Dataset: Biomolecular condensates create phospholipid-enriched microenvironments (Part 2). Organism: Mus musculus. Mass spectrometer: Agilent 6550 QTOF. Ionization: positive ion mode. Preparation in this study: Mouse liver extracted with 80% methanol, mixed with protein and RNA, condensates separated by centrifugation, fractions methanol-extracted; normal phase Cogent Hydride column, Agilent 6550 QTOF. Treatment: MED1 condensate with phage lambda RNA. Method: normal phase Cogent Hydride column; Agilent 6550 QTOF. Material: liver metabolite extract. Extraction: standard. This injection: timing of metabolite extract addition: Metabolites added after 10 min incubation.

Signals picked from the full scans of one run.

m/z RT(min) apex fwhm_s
808.4 1.75 1.2e5 7
307.1 1.77 1.0e7 16
614.5 1.77 1.8e5 7
329.1 1.77 1.4e5 11
345.1 1.77 7.1e4 12
174.1 1.77 4.7e4 18
385.1 1.77 3.8e4 18
59.1 1.79 8.5e4 12
600.5 1.79 6.7e4 5
678.5 1.79 5.7e4 4
772.6 1.80 1.1e5 5
658.5 1.84 1.6e5 7
255.2 1.85 4.8e4 13
744.6 1.85 3.9e4 4
644.5 1.87 3.7e4 8
331.1 1.89 3.9e5 136
816.6 1.92 5.1e4 11
89.1 1.95 1.9e5 46
241.2 1.95 7.2e4 32
241.2 1.95 6.0e4 18
297.3 1.99 5.8e4 45
419.1 1.99 4.0e4 37
297.2 2.00 5.8e4 119
243.2 2.00 3.9e4 48
353.2 2.02 5.3e4 127
257.2 2.02 4.5e4 48
121.1 2.02 3.7e4 98
325.3 2.03 3.8e4 52
702.5 2.05 5.2e4 21
285.2 2.07 6.0e4 46
227.2 2.07 6.0e4 59
285.2 2.07 4.9e4 101
311.3 2.07 4.3e4 46
201.1 2.08 1.3e5 71
255.2 2.08 6.2e4 45
327.3 2.08 4.1e4 114
301.2 2.08 3.9e4 44
269.2 2.10 7.9e4 27
313.3 2.10 6.6e4 58
327.3 2.10 5.2e4 45
308.2 2.10 5.0e4 20
271.2 2.10 5.0e4 113
213.2 2.10 4.7e4 48
255.2 2.12 7.5e4 38
241.2 2.12 7.2e4 29
283.3 2.12 5.4e4 27
227.2 2.12 5.4e4 38
609.1 2.12 5.3e4 100
213.2 2.12 5.0e4 99
271.2 2.12 4.7e4 48
315.3 2.12 4.0e4 37
415.2 2.15 7.9e4 45
283.3 2.20 5.1e4 95
114.1 2.20 4.6e4 18
146.1 2.23 4.1e4 14
244.2 2.27 7.6e4 36
113.0 2.28 4.3e4 13
250.1 2.40 1.2e6 23
300.1 2.40 3.9e4 15
746.6 2.40 3.7e4 19
537.3 2.56 8.7e4 19
123.1 2.65 1.1e7 19
373.0 2.65 1.2e5 16
759.4 2.65 4.3e4 18
227.2 2.68 5.4e4 7
213.2 2.70 4.7e4 72
298.1 2.73 2.6e5 26
241.2 2.81 7.1e4 95
227.2 2.81 5.4e4 57
255.2 2.86 6.7e4 19
176.1 2.93 4.5e4 11
227.2 2.94 5.4e4 58
299.3 2.94 5.1e4 79
61.0 3.08 2.6e5 20
195.1 3.09 1.0e5 17
638.1 3.09 5.7e4 114
930.2 3.14 8.3e4 48
901.2 3.18 6.0e4 114
139.1 3.32 4.6e4 20
89.1 3.37 1.7e5 68
153.0 3.54 5.1e4 18
137.0 3.74 1.7e6 23
269.1 3.74 3.8e5 24
239.2 3.74 7.7e4 17
537.2 3.75 2.0e5 16
906.2 3.75 3.8e4 18
346.1 3.94 5.0e4 21
268.1 3.97 2.5e5 17
192.1 3.99 4.8e4 23
191.0 4.05 6.5e4 20
317.1 4.08 7.8e4 37
346.0 4.10 1.1e5 34
153.1 4.10 9.3e4 16
293.1 4.12 2.3e7 452
160.1 4.12 3.5e5 287
251.0 4.12 9.1e4 24
295.1 4.17 7.4e5 286
235.1 4.23 1.7e5 156
300.2 4.43 3.8e4 19
284.1 4.57 5.0e4 26
152.1 4.57 3.6e4 34
189.1 4.70 1.7e5 128
227.2 4.73 4.3e4 26
638.1 4.73 4.0e4 50
930.2 4.85 6.1e4 42
415.2 4.85 3.6e4 69
901.2 4.90 3.9e4 38
332.1 4.91 4.5e4 121
288.1 5.26 8.1e5 16
575.1 5.26 1.9e5 12
1154.3 5.26 7.8e4 13
270.1 5.26 7.4e4 16
862.2 5.26 3.6e4 8
867.2 5.28 2.4e5 16
344.2 5.33 6.2e4 19
136.1 5.39 2.6e5 15
930.2 5.51 4.6e4 68
59.1 5.96 5.2e4 94
388.3 5.97 6.5e4 15
129.1 6.07 6.3e4 152
159.1 6.15 1.4e5 147
460.1 6.42 4.5e4 7
432.3 6.52 4.7e4 12
173.1 6.60 5.2e4 161
1085.2 6.62 1.0e5 15
126.0 6.67 1.4e6 12
251.0 6.67 1.3e5 9
668.1 6.68 3.6e5 12
1210.3 6.68 7.2e4 12
793.2 6.68 4.8e4 9
1335.3 6.68 3.7e4 9
1086.3 6.70 3.8e4 13
960.2 6.73 1.1e5 18
835.2 6.75 1.5e5 22
143.1 6.98 1.8e5 145
247.1 7.06 9.6e4 59
580.2 7.46 5.2e4 26
921.2 7.53 2.1e5 10
317.1 7.53 8.8e4 10
609.1 7.53 6.2e4 11
901.2 7.54 7.5e4 14
541.2 7.71 3.9e4 5
247.1 7.91 1.2e5 73
233.1 7.96 7.6e4 102
205.1 7.99 4.1e4 5
188.1 8.01 4.8e4 9
351.2 8.02 4.8e4 145
189.1 8.04 3.5e5 180
900.2 8.04 1.2e5 20
859.2 8.17 5.1e4 24
166.1 8.22 4.2e5 8
120.1 8.22 1.4e5 8
405.0 8.24 4.1e4 27
182.1 8.32 2.5e5 8
165.1 8.32 4.2e4 6
136.1 8.32 3.6e4 5
187.1 8.34 2.3e5 200
574.1 8.37 2.4e5 14
176.1 8.48 3.0e5 12
190.1 8.48 1.9e5 12
284.1 8.50 1.6e5 12
102.1 8.50 5.0e4 20
194.1 8.52 3.8e5 11
294.2 8.52 2.1e5 16
350.1 8.52 1.2e5 7
666.1 8.54 2.0e5 19
276.1 8.54 4.3e4 26
321.1 8.55 8.5e4 26
150.1 8.59 2.9e5 9
133.0 8.59 5.2e4 8
132.1 8.62 1.9e6 8
131.1 8.67 1.0e5 53
235.1 8.72 3.0e5 64
332.1 8.72 5.9e4 47
315.1 8.75 5.6e5 48
333.1 8.77 4.2e4 51
331.1 8.78 4.8e5 49
274.1 8.78 1.3e5 10
371.3 8.80 5.7e4 8
132.1 8.82 1.8e6 8
86.1 8.82 5.0e5 9
322.1 8.82 5.0e4 9
192.1 8.82 3.9e4 9
178.1 8.85 2.3e5 11
162.1 8.85 2.0e5 9
832.6 8.85 9.1e4 9
834.6 8.85 7.5e4 9
252.1 8.85 4.1e4 6
830.6 8.85 3.5e4 10
810.6 8.90 1.6e5 10
806.6 8.91 6.2e5 9
884.5 8.91 1.2e5 9
804.6 8.91 4.9e4 9
782.6 8.96 5.8e5 9
780.6 8.96 1.6e5 9
860.5 8.96 1.2e5 10
309.1 9.00 4.9e5 6
343.3 9.00 1.3e5 9
862.6 9.03 5.8e4 12
784.6 9.05 2.5e5 12
